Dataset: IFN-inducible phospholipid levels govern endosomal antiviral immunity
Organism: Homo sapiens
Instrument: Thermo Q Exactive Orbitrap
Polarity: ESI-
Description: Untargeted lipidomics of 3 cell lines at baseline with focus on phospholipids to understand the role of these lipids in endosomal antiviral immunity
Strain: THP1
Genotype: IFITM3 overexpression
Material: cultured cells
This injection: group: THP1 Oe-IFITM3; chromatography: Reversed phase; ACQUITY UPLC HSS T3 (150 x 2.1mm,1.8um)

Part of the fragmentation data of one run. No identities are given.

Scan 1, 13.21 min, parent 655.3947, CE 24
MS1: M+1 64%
61.9869 : 0.39
92.0744 : 1.00
121.1570 : 0.37
122.8650 : 0.42
463.2757 : 0.69
464.2774 : 0.42
505.3144 : 0.68

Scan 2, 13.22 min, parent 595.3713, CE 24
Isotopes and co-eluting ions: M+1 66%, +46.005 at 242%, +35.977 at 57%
60.9034 : 0.30
92.0738 : 1.00
182.2075 : 0.35
379.6768 : 0.38
392.8094 : 0.36
427.0320 : 0.37
459.0102 : 0.36
463.2763 : 0.98
505.3260 : 0.42

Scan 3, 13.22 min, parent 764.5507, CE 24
59.0124 : 0.06
61.9871 : 0.25
78.9578 : 0.05
140.0111 : 0.08
168.0425 : 0.15
196.0385 : 0.05
203.1800 : 0.05
227.2020 : 0.29
241.2176 : 0.80
242.2208 : 0.09
253.2182 : 0.04
255.2334 : 0.64
256.2374 : 0.11
257.2284 : 0.18
269.2496 : 0.06
281.2487 : 0.06
283.2653 : 0.56
284.2695 : 0.10
301.2180 : 1.00
302.2215 : 0.17
303.2331 : 0.09
480.3088 : 0.14
687.5429 : 0.04
688.5458 : 0.09
689.5611 : 0.19
690.5573 : 0.11
704.5244 : 0.27
705.5262 : 0.11

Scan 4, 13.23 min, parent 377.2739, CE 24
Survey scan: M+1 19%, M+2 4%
60.9514 : 0.47
80.9198 : 0.47
92.0734 : 1.00
95.1335 : 0.48
111.0479 : 0.53
354.7652 : 0.65

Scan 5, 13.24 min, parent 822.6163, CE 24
61.9870 : 1.00
277.2174 : 0.08
279.2335 : 0.13
281.2499 : 0.09
283.2652 : 0.03
303.2336 : 0.09
304.2369 : 0.03
740.5286 : 0.04
741.5239 : 0.04

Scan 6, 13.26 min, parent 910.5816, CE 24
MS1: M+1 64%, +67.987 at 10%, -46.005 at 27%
92.0712 : 0.05
92.0763 : 0.10
97.0356 : 0.05
127.0004 : 1.00
144.8804 : 0.04
243.1030 : 0.04
380.9540 : 0.05
528.4882 : 0.05

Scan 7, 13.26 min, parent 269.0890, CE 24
56.0003 : 0.07
59.0125 : 1.00
92.0739 : 0.26
115.1435 : 0.09
147.0316 : 0.09
209.0669 : 0.13

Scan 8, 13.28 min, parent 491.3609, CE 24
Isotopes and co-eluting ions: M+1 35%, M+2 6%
69.8759 : 0.75
89.0232 : 1.00
157.2514 : 0.83
186.5589 : 0.87
275.0674 : 0.83
338.6526 : 0.97

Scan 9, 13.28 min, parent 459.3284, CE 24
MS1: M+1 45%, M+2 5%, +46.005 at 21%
51.0374 : 0.05
61.0130 : 0.03
277.9985 : 0.05
384.7689 : 0.04
459.3279 : 1.00

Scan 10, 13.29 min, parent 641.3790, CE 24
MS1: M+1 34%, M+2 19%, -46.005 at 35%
61.9868 : 0.22
75.0961 : 0.18
78.8714 : 0.20
112.1179 : 0.20
124.0385 : 0.22
248.9432 : 0.22
463.2761 : 0.63
464.2766 : 0.24
466.4578 : 0.26
505.3221 : 1.00
595.3732 : 0.26

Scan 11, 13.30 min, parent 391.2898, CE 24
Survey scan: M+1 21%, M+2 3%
59.0125 : 1.00

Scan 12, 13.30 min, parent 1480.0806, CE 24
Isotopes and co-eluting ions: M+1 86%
181.1846 : 0.05
301.2180 : 0.08
303.2340 : 1.00
304.2366 : 0.11
329.2497 : 0.48
330.2526 : 0.11
418.2724 : 0.07
436.2817 : 0.13
722.5151 : 0.41
723.5220 : 0.08
748.5353 : 0.31
812.3912 : 0.05

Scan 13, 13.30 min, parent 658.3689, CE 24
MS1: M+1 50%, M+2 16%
61.9870 : 1.00
92.0763 : 0.21
154.1984 : 0.10
205.2274 : 0.08
247.7222 : 0.09
253.2184 : 0.10
273.1385 : 0.09
522.0848 : 0.09

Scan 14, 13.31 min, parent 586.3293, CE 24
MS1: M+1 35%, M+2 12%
61.9870 : 1.00
92.0738 : 0.14
105.9615 : 0.09
255.2339 : 0.13
514.0229 : 0.08

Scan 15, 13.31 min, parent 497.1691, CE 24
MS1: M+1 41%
61.9869 : 0.30
171.9843 : 0.31
215.2033 : 0.21
219.0559 : 0.20
293.9319 : 0.21
355.1905 : 0.22
384.9007 : 0.25
497.1651 : 1.00

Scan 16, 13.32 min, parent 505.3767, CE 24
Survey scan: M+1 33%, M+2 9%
59.0125 : 1.00
92.0736 : 0.06
445.3522 : 0.06
446.3574 : 0.03
459.3271 : 0.06
460.3322 : 0.05

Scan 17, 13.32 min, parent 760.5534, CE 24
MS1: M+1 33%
59.0125 : 0.05
61.9870 : 0.17
77.9538 : 0.05
78.9577 : 0.09
168.0426 : 0.27
251.2021 : 0.33
253.2177 : 1.00
254.2213 : 0.14
255.2329 : 0.20
279.2341 : 0.05
281.2497 : 0.77
282.2534 : 0.09
283.2439 : 0.36
284.2484 : 0.09
327.2332 : 0.69
328.2376 : 0.17
407.2694 : 0.05
432.2892 : 0.06
436.2858 : 0.07
450.3010 : 0.19
513.1530 : 0.05
593.0955 : 0.05
602.3506 : 0.05
627.5290 : 0.05
687.5460 : 1.00
700.5323 : 0.56
701.5552 : 0.79
711.2796 : 0.04

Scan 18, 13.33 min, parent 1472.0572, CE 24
227.8808 : 0.06
245.2154 : 0.06
259.2443 : 0.10
277.2173 : 0.10
278.2223 : 0.07
279.2352 : 0.10
281.2489 : 0.07
292.9385 : 0.08
303.2338 : 1.00
304.2371 : 0.17
305.2469 : 0.07
329.2491 : 0.60
330.2535 : 0.17
336.0806 : 0.07
422.1578 : 0.08
436.2887 : 0.11
524.5038 : 0.07
552.2912 : 0.09
687.7348 : 0.08
722.5140 : 0.43
723.5174 : 0.12
740.5204 : 0.09
748.5250 : 0.37
749.5336 : 0.16
1099.6021 : 0.08

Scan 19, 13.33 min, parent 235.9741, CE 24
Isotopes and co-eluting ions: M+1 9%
59.0125 : 1.00
92.0715 : 0.08
92.0778 : 0.07
146.1057 : 0.03
162.8931 : 0.08
191.9845 : 0.06
204.9407 : 0.08
207.9527 : 0.03
211.1982 : 0.03

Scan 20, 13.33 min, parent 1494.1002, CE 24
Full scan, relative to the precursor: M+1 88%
207.8081 : 0.09
217.8556 : 0.09
281.2493 : 0.15
301.2180 : 0.13
303.2328 : 0.96
304.2371 : 0.20
329.2493 : 1.00
436.2834 : 0.26
460.1799 : 0.11
522.7742 : 0.10
687.5410 : 0.22
722.5146 : 0.44
748.5342 : 0.72
749.5292 : 0.28

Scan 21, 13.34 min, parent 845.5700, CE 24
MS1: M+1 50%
59.0125 : 0.08
61.9870 : 1.00
83.0239 : 0.11
92.0753 : 0.08
112.9844 : 0.17
127.0004 : 0.11
141.0161 : 0.03
255.2340 : 0.04
277.2178 : 0.08
278.2219 : 0.06
279.2339 : 0.21
280.2376 : 0.16
281.2488 : 0.18
282.2526 : 0.08
303.2341 : 0.03
305.2501 : 0.08
306.2532 : 0.06
329.2498 : 0.04
769.5594 : 0.11
770.5600 : 0.05

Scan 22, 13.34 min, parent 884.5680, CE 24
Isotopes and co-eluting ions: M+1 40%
61.9869 : 0.23
92.0742 : 0.18
112.9845 : 0.43
116.9278 : 0.09
120.9944 : 0.06
127.0003 : 1.00
198.9878 : 0.07
207.1845 : 0.06
281.2443 : 0.06
303.2339 : 0.10
671.3732 : 0.06

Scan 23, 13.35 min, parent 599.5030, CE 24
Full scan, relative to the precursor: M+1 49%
51.6539 : 0.06
53.1802 : 0.05
54.6402 : 0.06
58.5428 : 0.05
61.9870 : 1.00
65.5927 : 0.06
65.7796 : 0.06
69.5815 : 0.06
72.4447 : 0.06
72.8616 : 0.06
76.8330 : 0.07
116.5433 : 0.07
117.6348 : 0.06
124.4148 : 0.06
127.5844 : 0.06
333.7485 : 0.07
429.5432 : 0.07

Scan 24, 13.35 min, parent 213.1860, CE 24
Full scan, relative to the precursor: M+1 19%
58.0804 : 0.05
59.0125 : 0.06
61.9870 : 0.21
124.9581 : 0.07
168.9888 : 0.10
180.0338 : 0.15
180.8597 : 0.10
192.0592 : 0.08
197.9917 : 0.11
211.0620 : 0.08
213.1860 : 1.00

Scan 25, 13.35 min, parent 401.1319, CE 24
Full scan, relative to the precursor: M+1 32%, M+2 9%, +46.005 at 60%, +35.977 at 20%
50.6162 : 0.09
51.1982 : 0.09
52.5145 : 0.08
54.2290 : 0.09
55.2407 : 0.09
56.8338 : 0.08
61.4712 : 0.10
75.7286 : 0.10
76.2091 : 0.12
78.8465 : 0.09
80.1878 : 0.10
90.9429 : 0.09
110.5116 : 0.10
121.9731 : 0.10
154.4668 : 0.11
269.0342 : 1.00

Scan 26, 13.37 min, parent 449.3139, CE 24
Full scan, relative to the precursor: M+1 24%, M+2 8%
92.0716 : 0.98
92.0767 : 1.00
132.0905 : 0.52
155.0613 : 0.52
197.9824 : 0.49
216.8102 : 0.48
269.1923 : 0.49
305.9885 : 0.52
318.7603 : 0.73
335.9512 : 0.50
349.8051 : 0.51

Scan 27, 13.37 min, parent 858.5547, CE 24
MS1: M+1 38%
61.9870 : 0.55
81.0101 : 0.09
92.0723 : 0.09
112.9846 : 1.00
122.9915 : 0.08
127.0003 : 0.97
139.9181 : 0.08
141.0164 : 0.10
201.8431 : 0.08
277.2187 : 0.35
279.2340 : 0.21
281.2498 : 0.21
302.9967 : 0.10
303.2348 : 0.10
305.2520 : 0.09
311.2992 : 0.10
327.2331 : 0.15
329.2503 : 0.27
408.8936 : 0.11

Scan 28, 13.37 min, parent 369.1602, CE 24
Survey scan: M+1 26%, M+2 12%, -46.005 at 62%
61.9870 : 0.41
75.9345 : 0.18
77.0403 : 0.16
312.1692 : 0.21
367.3608 : 1.00

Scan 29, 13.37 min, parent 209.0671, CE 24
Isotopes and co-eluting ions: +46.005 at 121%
53.9834 : 0.07
76.9687 : 0.34
92.0746 : 0.11
99.0289 : 0.10
117.8591 : 0.11
119.9615 : 0.15
164.9357 : 0.09
176.8588 : 0.15
191.0563 : 0.30
198.1779 : 0.11
207.0132 : 0.18
209.0666 : 1.00

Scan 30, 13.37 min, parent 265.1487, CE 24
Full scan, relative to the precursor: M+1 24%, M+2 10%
61.9869 : 0.22
92.0716 : 0.15
92.0776 : 0.21
96.9591 : 0.10
234.8214 : 0.10
265.1485 : 1.00

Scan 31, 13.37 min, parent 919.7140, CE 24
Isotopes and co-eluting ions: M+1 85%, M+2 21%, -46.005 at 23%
92.0760 : 0.24
127.0003 : 1.00
133.0271 : 0.18
146.9650 : 0.26
158.9743 : 0.36
198.1254 : 0.20
287.2263 : 0.20
296.8195 : 0.20
297.8915 : 0.19
327.2369 : 0.23
387.7435 : 0.17
597.9163 : 0.23
741.6028 : 0.61
742.5999 : 0.38
743.8571 : 0.22

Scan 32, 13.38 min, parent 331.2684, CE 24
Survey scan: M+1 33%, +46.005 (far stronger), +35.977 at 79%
52.0145 : 0.20
55.0623 : 0.19
82.9783 : 0.19
92.0748 : 0.44
108.1154 : 0.20
284.8868 : 0.24
331.2690 : 1.00

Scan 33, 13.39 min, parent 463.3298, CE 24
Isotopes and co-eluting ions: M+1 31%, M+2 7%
58.0901 : 0.05
59.0125 : 1.00
61.9869 : 0.33
68.0624 : 0.05
79.0941 : 0.05
92.0715 : 0.18
92.0777 : 0.15
277.7567 : 0.06
281.3342 : 0.06
458.1060 : 0.06

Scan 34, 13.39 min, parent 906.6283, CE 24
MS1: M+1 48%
81.0990 : 0.14
92.0752 : 0.35
112.9844 : 1.00
121.0287 : 0.28
161.0463 : 0.17
245.2449 : 0.17
296.8639 : 0.18
309.1271 : 0.18
311.2989 : 0.20
327.2350 : 0.20
346.6876 : 0.18
425.9744 : 0.20
538.0928 : 0.17
588.5883 : 0.17
639.4898 : 0.18

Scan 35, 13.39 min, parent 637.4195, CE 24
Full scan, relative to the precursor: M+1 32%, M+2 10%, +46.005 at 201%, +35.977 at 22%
68.9947 : 0.13
93.1164 : 0.14
436.2589 : 0.13
505.3198 : 1.00
506.3261 : 0.20

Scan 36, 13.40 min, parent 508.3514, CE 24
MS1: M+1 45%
59.0126 : 0.87
61.9871 : 1.00
89.9921 : 0.08
169.0363 : 0.10
210.7838 : 0.11
244.8113 : 0.10
407.6557 : 0.11

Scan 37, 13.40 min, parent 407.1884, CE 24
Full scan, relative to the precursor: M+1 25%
55.0405 : 0.19
63.0798 : 0.21
83.8796 : 0.22
84.9574 : 0.19
164.0752 : 0.21
295.8064 : 0.25
325.1857 : 0.75
339.2007 : 1.00

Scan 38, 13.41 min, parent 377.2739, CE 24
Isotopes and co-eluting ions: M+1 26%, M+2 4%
54.9571 : 0.36
92.0754 : 1.00
246.0403 : 0.54
278.7473 : 0.50
358.6658 : 0.55
366.3884 : 0.56

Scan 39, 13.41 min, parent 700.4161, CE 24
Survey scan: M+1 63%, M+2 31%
53.9420 : 0.04
61.9871 : 1.00
78.0737 : 0.05
253.2172 : 0.19
279.2334 : 0.20
281.2480 : 0.10
428.8017 : 0.05
679.1792 : 0.06

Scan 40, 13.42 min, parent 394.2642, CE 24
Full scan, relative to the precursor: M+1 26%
59.0125 : 1.00
61.9870 : 0.44
92.0747 : 0.30
101.1078 : 0.08
141.1625 : 0.09
311.1695 : 0.32
325.1849 : 0.31
326.1876 : 0.13

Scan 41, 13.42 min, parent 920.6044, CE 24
92.0740 : 0.18
96.9044 : 0.16
112.9841 : 0.15
115.9196 : 0.20
127.0005 : 1.00
137.1087 : 0.14
158.9751 : 0.37
327.2327 : 0.19
329.2509 : 0.18
410.9467 : 0.19
448.1261 : 0.17
529.2493 : 0.16
637.4736 : 0.17
741.6086 : 0.49
742.6087 : 0.44
910.7480 : 0.17

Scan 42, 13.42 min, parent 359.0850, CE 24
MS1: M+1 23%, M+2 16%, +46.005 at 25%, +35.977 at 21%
76.0959 : 0.15
92.0737 : 1.00
120.0407 : 0.15
165.1245 : 0.18
217.1165 : 0.17
226.9866 : 0.50
259.0775 : 0.18
268.2480 : 0.17
269.0331 : 0.44
270.0345 : 0.25
305.3120 : 0.19
310.3087 : 0.20

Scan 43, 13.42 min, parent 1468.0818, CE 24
104.8843 : 0.13
166.7907 : 0.16
187.0774 : 0.14
222.8305 : 0.14
225.2029 : 0.14
301.2194 : 0.80
302.2210 : 0.24
303.2342 : 1.00
329.2510 : 0.26
722.5058 : 0.40
748.5248 : 0.51
749.5292 : 0.20
750.5438 : 0.17

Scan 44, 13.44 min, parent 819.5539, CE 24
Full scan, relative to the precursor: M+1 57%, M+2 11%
59.0124 : 0.07
61.9870 : 1.00
92.0767 : 0.10
112.9841 : 0.06
168.0431 : 0.06
253.2179 : 0.10
254.2211 : 0.07
255.2336 : 0.21
256.2366 : 0.08
267.2331 : 0.22
268.2375 : 0.21
269.2462 : 0.08
277.2175 : 0.06
279.2336 : 0.60
280.2371 : 0.32
281.2492 : 0.50
282.2534 : 0.28
301.2180 : 0.14
302.2223 : 0.16
303.2292 : 0.08
329.2497 : 0.10
627.5199 : 0.14
628.5214 : 0.10
744.5477 : 0.09
750.5406 : 0.07
757.5560 : 0.14
758.5638 : 0.12
759.6095 : 0.10

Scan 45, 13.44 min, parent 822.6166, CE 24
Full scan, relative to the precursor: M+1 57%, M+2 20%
61.9870 : 1.00
277.2183 : 0.09
278.2220 : 0.04
279.2352 : 0.04
281.2501 : 0.05
303.2339 : 0.04
305.2497 : 0.04
445.8873 : 0.04
540.8583 : 0.05
628.5242 : 0.04
660.8561 : 0.04
724.1490 : 0.04

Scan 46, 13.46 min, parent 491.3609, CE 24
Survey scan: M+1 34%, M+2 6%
58.5965 : 0.36
60.9872 : 0.35
70.5645 : 0.34
77.3735 : 0.35
87.3205 : 0.44
88.7582 : 0.41
92.0744 : 1.00
186.9956 : 0.43

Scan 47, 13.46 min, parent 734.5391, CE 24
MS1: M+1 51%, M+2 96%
84.9194 : 0.03
92.0725 : 0.07
92.0775 : 0.04
122.9063 : 0.03
200.0442 : 0.04
227.2018 : 1.00
228.2052 : 0.12
241.2180 : 0.13
242.2203 : 0.03
253.2176 : 0.06
255.2335 : 0.78
255.2588 : 0.06
256.2369 : 0.12
282.1613 : 0.04
301.2193 : 0.18
303.2342 : 0.13
436.2862 : 0.05
450.3018 : 0.05
464.3180 : 0.08
674.5137 : 0.39
675.5142 : 0.16

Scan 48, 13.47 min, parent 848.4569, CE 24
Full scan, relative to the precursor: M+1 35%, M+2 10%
61.9871 : 1.00
127.0003 : 0.34
283.2651 : 0.20
301.2183 : 0.50
303.2342 : 0.61
305.2486 : 0.22
311.1698 : 0.64
326.7051 : 0.13
329.2495 : 0.19
391.2402 : 0.14
499.7894 : 0.13
748.5295 : 0.19
815.7168 : 0.17
848.4514 : 0.32

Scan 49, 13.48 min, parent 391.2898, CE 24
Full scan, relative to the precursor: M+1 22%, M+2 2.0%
59.0125 : 1.00

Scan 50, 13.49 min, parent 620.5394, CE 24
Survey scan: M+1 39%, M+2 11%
59.0125 : 0.04
83.0238 : 1.00
84.0271 : 0.04

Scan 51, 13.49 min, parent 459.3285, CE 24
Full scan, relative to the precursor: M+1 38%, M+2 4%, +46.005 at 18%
51.0374 : 0.04
74.8832 : 0.04
75.8923 : 0.04
81.8881 : 0.05
92.0734 : 0.10
116.8480 : 0.05
131.9985 : 0.04
341.9534 : 0.04
367.6684 : 0.05
459.3281 : 1.00
